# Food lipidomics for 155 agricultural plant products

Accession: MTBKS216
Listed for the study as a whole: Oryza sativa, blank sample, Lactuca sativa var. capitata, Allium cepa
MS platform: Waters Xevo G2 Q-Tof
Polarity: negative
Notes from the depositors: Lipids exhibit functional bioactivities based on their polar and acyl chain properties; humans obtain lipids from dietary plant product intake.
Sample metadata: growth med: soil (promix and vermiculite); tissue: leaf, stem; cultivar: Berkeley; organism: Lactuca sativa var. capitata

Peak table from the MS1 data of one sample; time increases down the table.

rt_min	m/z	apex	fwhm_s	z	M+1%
4.31	686.482	3.7e2	4	-	-
4.31	738.502	3.3e2	10	-	-
4.31	759.503	2.2e2	6	-	-
4.31	855.520	2.1e2	6	-	-
4.33	842.577	6.7e2	17	-	-
4.33	867.565	5.7e2	5	-	-
4.33	833.514	4.3e2	7	-	-
4.33	981.611	3.6e2	7	-	-
4.33	748.519	3.4e2	6	-	-
4.33	1560.129	2.9e2	4	-	-
4.33	925.509	2.0e2	5	-	-
4.33	1470.032	1.5e2	4	-	-
4.34	932.643	6.3e2	3	-	-
4.34	845.563	4.6e2	5	-	-
4.34	795.541	4.0e2	6	-	-
4.34	880.521	3.5e2	7	-	-
4.34	923.511	3.3e2	3	-	-
4.34	834.535	3.3e2	5	-	-
4.34	775.565	2.0e2	4	-	-
4.35	182.837	4.3e2	4	-	-
4.36	137.010	1.7e2	11	-	-
4.36	834.619	1.7e2	4	-	-
4.38	832.616	6.3e2	7	-	-
4.38	827.557	6.3e2	3	-	-
4.38	841.570	3.3e2	3	-	-
4.38	796.547	2.9e2	6	-	-
4.38	1468.061	2.9e2	4	1	127
4.38	846.564	1.8e2	10	-	-
4.39	852.529	2.5e2	4	-	-
4.39	753.526	1.6e2	6	-	-
4.40	856.606	4.0e2	3	-	-
4.40	109.043	3.4e2	14	-	-
4.40	971.548	2.5e2	6	-	-
4.40	142.882	1.6e2	4	-	-
4.41	411.386	4.6e2	6	-	-
4.41	944.633	2.6e2	4	-	-
4.42	924.533	2.1e2	8	-	-
4.42	162.834	2.0e2	5	-	-
4.44	1093.380	6.1e2	6	-	-
4.44	931.482	4.5e2	5	-	-
4.48	999.518	4.1e2	6	1	68
4.49	1059.581	5.8e2	6	-	-
4.49	1086.366	4.5e2	6	-	-
4.49	1094.402	4.5e2	7	-	-
4.49	1007.510	3.7e2	6	-	-
4.49	715.528	1.6e2	4	-	-
4.51	1028.525	4.9e2	11	-	-
4.51	1020.512	4.0e2	6	-	-
4.52	1035.547	4.2e2	8	-	-
4.52	219.848	3.6e2	8	-	-
4.52	199.806	3.1e2	10	-	-
4.52	972.519	2.9e2	5	-	-
4.52	1022.548	2.3e2	8	-	-
4.52	1023.525	2.3e2	9	1	95
4.52	1070.529	1.8e2	8	-	-
4.54	976.519	4.4e2	6	1	73
4.54	672.464	1.7e2	7	-	-
4.55	739.525	6.4e2	5	1	48
4.55	815.549	3.4e2	7	-	-
4.56	693.458	3.5e2	5	-	-
4.56	930.687	3.0e2	5	-	-
4.56	778.561	2.1e2	5	-	-
4.56	1069.537	1.7e2	7	-	-
4.58	800.543	6.3e2	4	-	-
4.58	671.467	4.6e2	8	-	-
4.58	824.551	3.4e2	7	-	-
4.58	864.622	1.7e2	6	-	-
4.59	812.549	4.2e2	4	-	-
4.59	922.628	2.4e2	6	-	-
4.59	854.604	2.1e2	8	-	-
4.59	1029.540	3.8e2	9	-	-
4.59	846.638	3.5e2	3	-	-
4.59	963.574	3.0e2	4	-	-
4.59	1053.536	2.2e2	6	-	-
4.59	1050.558	1.7e2	2	-	-
4.60	822.564	4.5e2	7	-	-
4.60	476.379	4.5e2	4	-	-
4.60	814.568	3.8e2	4	-	-
4.60	854.520	2.7e2	4	-	-
4.61	852.594	4.4e2	3	-	-
4.61	715.504	2.8e2	5	-	-
4.61	1528.151	2.3e2	3	-	-
4.61	1529.117	2.2e2	4	-	-
4.61	585.528	1.6e2	2	-	-
4.62	685.486	3.8e2	5	-	-
4.62	683.464	2.8e2	3	-	-
4.63	1016.668	3.1e2	5	-	-
4.63	137.009	2.7e2	3	-	-
4.63	819.565	2.6e2	6	-	-
4.63	771.584	1.5e2	6	-	-
4.64	695.467	5.0e2	7	-	-
4.64	1002.509	2.0e2	4	-	-
4.64	670.452	1.6e2	8	-	-
4.64	1531.137	1.6e2	4	-	-
4.65	882.556	5.6e2	7	1	55
4.65	847.587	4.8e2	8	-	-
4.65	792.540	3.2e2	5	-	-
4.65	139.007	1.8e2	5	-	-
4.65	686.478	1.7e2	3	-	-
4.66	898.585	5.7e2	4	-	-
4.66	818.566	4.6e2	6	-	-
4.66	824.542	3.8e2	5	-	-
4.66	935.513	2.3e2	6	-	-
4.67	933.503	5.0e2	7	-	-
4.67	858.620	3.2e2	4	-	-
4.67	1333.903	1.8e2	4	-	-
4.70	795.552	3.5e2	6	-	-
4.70	688.508	3.0e2	4	-	-
4.71	197.807	6.4e2	6	-	-
4.71	1017.535	3.8e2	4	-	-
4.71	981.514	3.8e2	8	-	-
4.71	1036.544	2.5e2	4	-	-
4.71	980.523	2.0e2	3	-	-
4.71	1087.367	2.0e2	4	-	-
4.72	1005.478	5.6e2	4	-	-
4.72	1019.523	4.4e2	4	-	-
4.72	1039.557	3.5e2	4	-	-
4.72	975.527	3.4e2	4	-	-
4.72	845.580	2.6e2	4	-	-
4.72	1084.371	2.2e2	4	-	-
4.72	137.008	1.8e2	3	-	-
4.73	670.564	5.2e2	4	-	-
4.73	971.516	4.8e2	4	-	-
4.73	1531.058	1.6e2	3	-	-
4.73	715.517	1.5e2	7	-	-
4.74	856.608	5.0e2	3	-	-
4.74	1014.523	4.9e2	3	1	64
4.74	997.522	3.7e2	5	-	-
4.74	1024.554	3.1e2	5	-	-
4.74	1022.531	2.7e2	5	-	-
4.74	1005.556	2.2e2	5	-	-
4.74	794.567	1.9e2	6	-	-
4.75	976.525	2.7e2	7	-	-
4.75	999.522	2.3e2	7	-	-
4.76	820.562	3.6e2	3	-	-
4.76	669.450	2.8e2	9	1	57
4.76	960.694	2.2e2	3	-	-
4.76	1032.545	1.9e2	5	-	-
4.77	815.557	6.4e2	5	-	-
4.77	672.470	5.2e2	8	-	-
4.77	998.506	2.9e2	8	-	-
4.77	685.477	2.4e2	5	-	-
4.78	1009.532	5.3e2	7	-	-
4.79	671.457	6.6e2	7	-	-
4.79	320.715	1.9e2	5	-	-
4.79	127.048	1.6e2	6	-	-
4.81	136.048	2.5e2	7	-	-
4.82	992.500	5.4e2	5	-	-
4.82	996.481	5.1e2	4	-	-
4.82	926.658	1.6e2	5	-	-
4.84	841.671	5.6e2	6	-	-
4.84	1017.670	5.5e2	5	-	-
4.84	929.631	5.2e2	5	-	-
4.84	148.052	3.2e2	4	-	-
4.84	144.885	2.2e2	5	-	-
4.84	848.540	2.2e2	4	-	-
4.84	794.540	2.0e2	4	-	-
4.85	828.576	5.8e2	13	-	-
4.85	905.632	2.7e2	5	-	-
4.86	938.629	6.4e2	5	-	-
4.86	826.557	5.5e2	8	-	-
4.86	817.561	3.9e2	5	-	-
4.86	955.651	3.4e2	5	-	-
4.86	820.560	3.1e2	5	-	-
4.86	106.043	2.9e2	3	-	-
4.86	968.486	2.3e2	4	-	-
4.86	888.656	3.7e2	2	-	-
4.86	142.887	1.7e2	1	-	-
4.87	846.573	5.2e2	1	-	-
4.87	841.581	4.9e2	4	-	-
4.87	694.449	3.4e2	3	-	-
4.87	817.574	2.9e2	7	1	40
4.87	829.587	4.0e2	4	-	-
4.87	693.452	3.7e2	13	-	-
4.87	467.450	3.7e2	4	-	-
4.87	1018.685	2.8e2	3	1	64
4.87	144.880	2.4e2	3	-	-
4.87	792.528	2.1e2	2	-	-
4.87	842.675	2.0e2	6	-	-
4.87	219.850	3.5e2	1	-	-
4.87	148.050	2.8e2	1	-	-
4.87	805.587	2.3e2	4	-	-
4.88	882.538	6.2e2	2	-	-
4.88	947.588	4.6e2	2	1	79
4.88	819.553	2.3e2	2	-	-
4.88	913.692	2.2e2	3	-	-
4.88	182.840	2.1e2	1	-	-
4.88	691.414	2.0e2	1	-	-
4.88	160.843	2.8e2	3	-	-
4.88	822.568	2.0e2	4	-	-
4.88	914.578	1.5e2	4	-	-
4.88	139.050	1.5e2	6	-	-
4.89	843.603	4.0e2	2	-	-
4.89	834.621	2.6e2	2	-	-
4.89	162.842	2.4e2	2	-	-
4.89	691.428	1.5e2	3	-	-
4.89	947.580	3.4e2	3	-	-
4.89	199.805	2.0e2	2	-	-
4.90	693.441	5.4e2	2	-	-
4.90	714.523	3.9e2	2	-	-
